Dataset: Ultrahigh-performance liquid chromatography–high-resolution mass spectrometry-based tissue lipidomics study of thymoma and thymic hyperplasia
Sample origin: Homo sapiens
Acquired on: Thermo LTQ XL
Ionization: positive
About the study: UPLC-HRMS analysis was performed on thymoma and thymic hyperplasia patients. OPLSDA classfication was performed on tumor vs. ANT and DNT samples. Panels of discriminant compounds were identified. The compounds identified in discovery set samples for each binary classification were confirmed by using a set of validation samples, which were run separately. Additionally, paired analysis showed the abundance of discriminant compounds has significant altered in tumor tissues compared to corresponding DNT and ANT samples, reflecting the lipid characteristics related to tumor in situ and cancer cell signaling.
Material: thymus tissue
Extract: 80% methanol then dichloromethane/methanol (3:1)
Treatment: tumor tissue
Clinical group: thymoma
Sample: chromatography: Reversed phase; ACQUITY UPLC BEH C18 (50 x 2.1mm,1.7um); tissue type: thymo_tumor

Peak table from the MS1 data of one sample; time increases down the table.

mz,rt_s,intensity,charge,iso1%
552.310,507,1.7e4,-,-
775.552,507,1.4e4,-,-
731.489,507,1.3e4,-,-
495.214,507,9.5e3,-,-
708.547,508,3.1e4,1,49
708.456,508,1.9e4,1,42
680.429,508,1.8e4,-,-
681.456,508,1.8e4,-,-
608.368,508,1.2e4,-,-
773.537,508,1.2e4,-,-
660.639,508,9.9e3,-,-
808.617,508,9.8e3,-,-
721.505,508,9.8e3,-,-
104.106,508,9.3e3,-,-
658.539,509,5.3e4,1,37
708.537,509,4.2e4,1,50
680.515,509,3.0e4,-,-
708.557,509,2.0e4,-,-
495.236,509,1.8e4,-,-
762.600,509,1.7e4,-,-
708.571,509,1.7e4,-,-
722.522,509,9.2e3,-,-
792.587,510,4.6e4,1,45
607.381,510,1.7e4,-,-
685.433,510,1.5e4,-,-
780.551,510,1.5e4,1,51
763.529,510,1.0e4,-,-
551.307,511,2.7e4,-,-
732.552,511,2.3e4,-,-
806.603,511,2.1e4,1,45
495.220,511,1.2e4,-,-
837.641,511,1.1e4,-,-
118.086,512,6.5e4,-,-
686.570,512,3.5e4,1,43
145.169,512,1.8e4,-,-
708.465,512,1.6e4,-,-
708.576,512,1.3e4,-,-
174.160,513,5.2e4,-,-
115.122,514,3.0e4,-,-
116.143,515,1.8e4,-,-
436.341,515,1.1e4,-,-
864.635,516,1.1e4,-,-
608.523,516,1.1e4,1,32
100.111,516,9.2e3,-,-
177.033,517,7.7e4,-,-
113.107,517,6.5e4,-,-
311.013,517,4.0e4,-,-
111.091,517,2.7e4,-,-
274.274,517,1.4e4,-,-
429.404,517,2.0e4,1,21
862.629,518,7.7e4,1,60
1076.028,519,2.9e4,1,73
704.557,519,1.5e4,1,43
1121.085,519,1.4e4,1,66
560.499,520,1.0e4,-,-
520.507,521,9.1e4,1,28
782.603,521,5.8e4,1,44
735.639,521,2.3e4,-,-
750.597,521,1.8e4,1,55
846.633,521,1.2e4,-,-
745.607,521,1.2e4,-,-
727.547,522,2.2e4,-,-
838.556,523,8.6e4,1,45
752.556,523,7.1e4,1,40
756.549,523,4.3e4,-,-
734.672,523,3.6e4,1,31
850.535,523,2.1e4,-,-
551.306,523,1.3e4,-,-
763.543,523,1.3e4,-,-
752.572,523,9.7e3,-,-
734.974,523,9.6e3,-,-
701.530,524,3.2e4,-,-
734.397,524,2.1e4,-,-
538.505,524,1.4e4,-,-
734.839,524,1.4e4,3,87
552.302,524,1.4e4,-,-
734.219,524,1.1e4,-,-
778.573,524,1.0e4,-,-
797.620,524,9.8e3,-,-
735.030,524,9.2e3,-,-
734.678,525,5.1e4,1,22
735.453,525,2.5e4,-,-
734.387,525,2.1e4,3,158
734.380,525,1.7e4,3,195
735.696,525,1.7e4,-,-
734.927,525,1.6e4,2,121
734.985,525,1.5e4,3,97
734.882,525,1.4e4,-,-
734.234,525,1.4e4,-,-
735.142,525,9.6e3,-,-
734.419,526,3.7e4,3,67
163.128,526,3.1e4,-,-
735.471,526,2.7e4,1,43
163.240,526,2.3e4,-,-
734.831,526,2.1e4,2,58
734.274,526,1.8e4,2,101
183.770,526,1.8e4,-,-
734.873,526,1.8e4,2,75
734.260,526,1.6e4,2,110
734.959,526,1.4e4,-,-
551.296,526,1.3e4,-,-
734.297,526,1.1e4,-,-
738.593,526,1.1e4,-,-
733.569,526,1.0e4,-,-
799.601,527,5.9e4,-,-
735.503,527,3.3e4,-,-
734.862,527,2.4e4,2,74
734.364,527,2.0e4,3,156
757.553,527,1.7e4,-,-
429.210,527,1.5e4,-,-
734.904,527,1.3e4,2,113
735.065,527,1.3e4,-,-
734.186,527,1.3e4,-,-
700.527,528,9.6e4,-,-
735.439,528,2.6e4,-,-
734.280,528,2.0e4,2,117
734.339,528,1.9e4,2,93
734.808,528,1.8e4,3,69
734.966,528,1.4e4,3,91
851.538,528,1.2e4,-,-
737.593,528,3.4e4,-,-
814.576,528,2.9e4,-,-
734.354,528,2.6e4,3,177
734.201,528,1.4e4,-,-
735.263,528,1.3e4,-,-
734.936,528,1.2e4,3,116
734.210,528,1.1e4,-,-
241.430,528,1.0e4,-,-
734.098,528,9.2e3,-,-
734.509,529,1.1e5,1,48
734.497,529,7.4e4,1,35
183.645,529,4.9e4,-,-
166.019,529,2.2e4,-,-
183.895,529,2.2e4,-,-
760.734,529,1.9e4,-,-
734.952,529,1.7e4,3,95
429.205,529,1.7e4,-,-
734.345,529,1.7e4,2,96
804.609,529,1.6e4,-,-
734.312,529,1.6e4,2,123
735.071,529,1.4e4,3,107
734.171,529,1.3e4,-,-
735.005,529,1.1e4,3,125
186.983,529,1.0e4,-,-
182.904,529,9.5e3,-,-
734.622,530,8.3e4,1,46
736.887,530,1.7e4,-,-
186.976,530,1.5e4,-,-
800.603,530,1.5e4,-,-
760.329,530,1.5e4,-,-
734.910,530,1.4e4,2,129
965.709,530,1.3e4,-,-
825.617,530,1.1e4,-,-
734.525,531,9.3e4,1,38
734.629,531,9.1e4,1,42
166.130,531,2.4e4,-,-
734.321,531,1.8e4,2,121
760.314,531,1.8e4,-,-
734.800,531,1.6e4,1,53
735.365,531,1.4e4,-,-
770.553,531,1.2e4,-,-
734.515,532,7.5e4,1,47
735.515,532,3.7e4,-,-
186.854,532,2.4e4,-,-
761.472,532,2.4e4,-,-
731.549,532,1.7e4,-,-
760.518,533,1.0e5,1,47
760.439,533,4.3e4,2,50
760.719,533,4.2e4,1,35
761.701,533,2.3e4,-,-
760.353,533,2.1e4,-,-
795.562,533,1.2e4,-,-
759.584,533,1.2e4,-,-
735.551,534,8.2e4,-,-
196.868,534,4.6e4,-,-
198.742,534,2.9e4,-,-
731.586,534,2.9e4,-,-
190.399,534,2.6e4,-,-
760.832,534,2.1e4,-,-
760.341,534,1.7e4,-,-
730.539,534,1.7e4,-,-
168.909,534,1.3e4,-,-
760.954,534,1.3e4,-,-
169.021,534,1.3e4,-,-
760.650,535,1.1e5,-,-
760.524,535,1.1e5,1,45
190.149,535,5.7e4,2,17
760.501,535,5.6e4,1,69
760.474,535,3.8e4,1,64
762.552,535,3.3e4,-,-
761.023,535,1.6e4,-,-
761.396,535,1.3e4,3,142
760.985,535,1.3e4,-,-
818.566,535,1.2e4,-,-
761.112,535,1.1e4,3,185
760.237,535,1.1e4,-,-
198.736,535,1.1e4,-,-
763.609,536,4.7e4,-,-
761.496,536,3.7e4,-,-
735.613,536,3.5e4,-,-
760.812,536,2.4e4,1,49
760.861,536,2.3e4,2,69
760.320,536,2.0e4,2,97
190.274,536,1.8e4,-,-
761.189,536,1.4e4,-,-
732.579,536,1.2e4,-,-
760.156,536,1.1e4,-,-
877.558,536,9.3e3,-,-
760.840,536,2.2e4,-,-
762.713,536,1.2e4,-,-
761.658,537,4.9e4,1,34
761.530,537,4.7e4,1,35
429.213,537,2.3e4,-,-
760.912,537,2.0e4,-,-
760.966,537,1.8e4,3,99
760.250,537,1.5e4,-,-
760.933,537,1.4e4,2,149
776.542,537,1.2e4,-,-
765.595,537,1.2e4,-,-
760.702,538,5.2e4,-,-
760.464,538,4.7e4,1,59
283.741,538,4.7e4,-,-
811.663,538,4.3e4,1,44
810.467,538,4.1e4,-,-
760.420,538,3.2e4,3,101
810.440,538,3.2e4,-,-
811.733,538,2.1e4,-,-
763.025,538,1.9e4,-,-
761.425,538,1.9e4,-,-
760.848,538,1.7e4,3,82
760.687,539,6.9e4,1,45
760.483,539,5.6e4,1,53
769.554,539,4.2e4,-,-
196.251,539,3.1e4,-,-
810.340,539,2.1e4,-,-
810.362,539,1.9e4,-,-
760.140,539,1.6e4,-,-
761.030,539,1.6e4,3,98
965.725,539,1.6e4,-,-
196.371,539,1.5e4,-,-
761.721,539,1.3e4,-,-
761.289,539,1.2e4,-,-
241.433,539,1.2e4,-,-
761.634,540,6.8e4,-,-
814.607,540,6.5e4,1,22
810.712,540,6.4e4,-,-
760.492,540,6.1e4,-,-
764.594,540,6.0e4,-,-
810.517,540,5.9e4,-,-
810.693,540,5.9e4,1,55
196.860,540,5.0e4,-,-
760.695,540,4.6e4,1,69
760.856,540,2.0e4,-,-
761.449,540,1.8e4,-,-
811.793,540,1.4e4,-,-
761.013,540,1.3e4,-,-
810.230,540,1.2e4,-,-
810.655,541,1.1e5,1,70
810.499,541,7.1e4,1,55
811.672,541,6.1e4,1,21
761.652,541,4.8e4,-,-
198.744,541,3.5e4,-,-
810.398,541,2.8e4,3,155
174.467,541,2.6e4,-,-
202.903,541,2.6e4,-,-
839.622,541,2.5e4,-,-
810.379,541,2.5e4,2,78
760.777,541,2.4e4,-,-
810.318,541,2.3e4,2,82
794.964,541,2.3e4,-,-
196.383,541,1.6e4,-,-
203.154,541,1.0e4,-,-
810.669,542,1.1e5,1,43
810.552,542,1.1e5,-,-
810.685,542,9.5e4,1,46
760.659,542,8.4e4,-,-
761.520,542,5.5e4,-,-
760.638,542,5.0e4,-,-
810.451,542,4.2e4,-,-
760.710,542,3.9e4,-,-
810.411,542,3.1e4,3,116
811.738,542,2.7e4,-,-
810.821,542,2.4e4,1,79
761.417,542,1.8e4,-,-
202.778,542,1.7e4,-,-
811.393,542,1.4e4,3,176
813.285,542,1.4e4,-,-
810.287,542,1.4e4,-,-
809.601,542,1.3e4,-,-
241.435,542,1.2e4,-,-
811.838,542,1.1e4,-,-
1142.268,542,1.0e4,-,-
768.551,543,8.7e4,-,-
810.329,543,2.9e4,2,88
810.845,543,2.4e4,-,-
810.869,543,2.1e4,2,55
810.923,543,1.9e4,-,-
174.578,543,1.8e4,-,-
618.073,543,1.6e4,-,-
760.902,543,1.5e4,-,-
834.597,543,1.4e4,-,-
760.293,543,1.4e4,-,-
180.024,543,9.5e3,-,-
202.653,543,5.6e4,-,-
196.863,543,5.2e4,-,-
761.494,543,3.5e4,-,-
198.745,543,3.4e4,-,-
706.573,543,2.8e4,1,58
810.350,543,2.4e4,2,100
429.218,543,2.3e4,-,-
762.566,543,2.1e4,-,-
811.767,543,1.9e4,-,-
810.059,543,1.4e4,3,223
196.783,543,1.3e4,-,-
789.546,543,9.9e3,-,-
770.604,544,1.0e5,-,-
634.539,544,7.5e4,1,35
786.557,544,3.9e4,-,-
760.472,544,2.9e4,-,-
564.533,544,2.8e4,1,48
785.643,544,2.4e4,-,-
810.301,544,1.8e4,2,134
810.960,544,1.3e4,-,-
811.915,544,1.2e4,-,-
810.509,545,5.7e4,1,54
811.531,545,3.9e4,-,-
761.545,545,2.8e4,-,-
811.455,545,2.2e4,3,102
810.275,545,1.8e4,-,-
926.566,545,1.5e4,-,-
811.341,545,1.4e4,-,-
796.586,545,1.3e4,-,-
810.173,545,1.0e4,-,-
190.762,545,9.8e3,-,-
796.620,546,6.8e4,1,54
810.701,546,6.6e4,1,62
810.490,546,6.3e4,1,44
810.418,546,3.7e4,1,43
810.942,546,2.4e4,-,-
760.424,546,2.3e4,-,-
760.889,546,2.1e4,-,-
429.212,546,2.0e4,-,-
810.240,546,1.9e4,-,-
810.258,546,1.9e4,1,69
876.551,546,1.5e4,-,-
740.549,546,1.4e4,-,-
965.727,546,1.4e4,-,-
811.865,546,1.3e4,-,-
761.465,546,1.2e4,-,-
812.664,546,1.1e4,-,-
315.341,546,1.1e4,-,-
1142.257,546,1.0e4,-,-
812.633,547,4.1e4,-,-
810.307,547,1.6e4,-,-
813.287,547,1.2e4,-,-
273.493,548,3.3e4,-,-
772.612,548,1.8e4,-,-
810.208,548,1.2e4,-,-
826.628,548,1.1e4,-,-
811.930,548,1.0e4,-,-
771.574,548,9.9e3,-,-
799.604,548,9.8e3,-,-
787.558,549,2.9e4,-,-
784.585,549,1.4e4,-,-
199.619,549,1.0e4,-,-
794.569,550,8.4e4,1,63
739.546,550,4.7e4,-,-
786.545,550,2.4e4,-,-
810.823,550,1.8e4,1,61
198.734,550,1.1e4,-,-
786.565,551,9.5e4,-,-
771.607,551,4.7e4,-,-
810.903,551,1.1e4,-,-
759.581,551,9.9e3,-,-
786.524,551,2.2e4,-,-
760.439,551,1.4e4,-,-
832.578,552,4.1e4,1,44
196.859,552,4.0e4,-,-
762.555,552,9.3e3,-,-
783.610,553,5.7e4,1,25
932.619,553,3.7e4,1,54
758.570,553,1.6e4,-,-
811.728,553,1.5e4,-,-
811.458,553,1.3e4,-,-
809.621,553,1.2e4,-,-
610.183,553,9.2e3,-,-
392.286,554,9.8e3,-,-
813.634,555,3.2e4,-,-
872.649,555,1.4e4,1,61
733.593,555,1.2e4,-,-
720.554,555,1.1e4,-,-
862.629,556,6.9e4,1,54
746.569,556,3.1e4,1,40
808.619,556,1.5e4,-,-
836.542,556,9.6e3,-,-
708.510,557,1.3e4,1,58
818.601,558,3.0e4,1,53
770.570,558,2.1e4,-,-
146.165,558,9.2e3,-,-
538.528,559,2.8e4,-,-
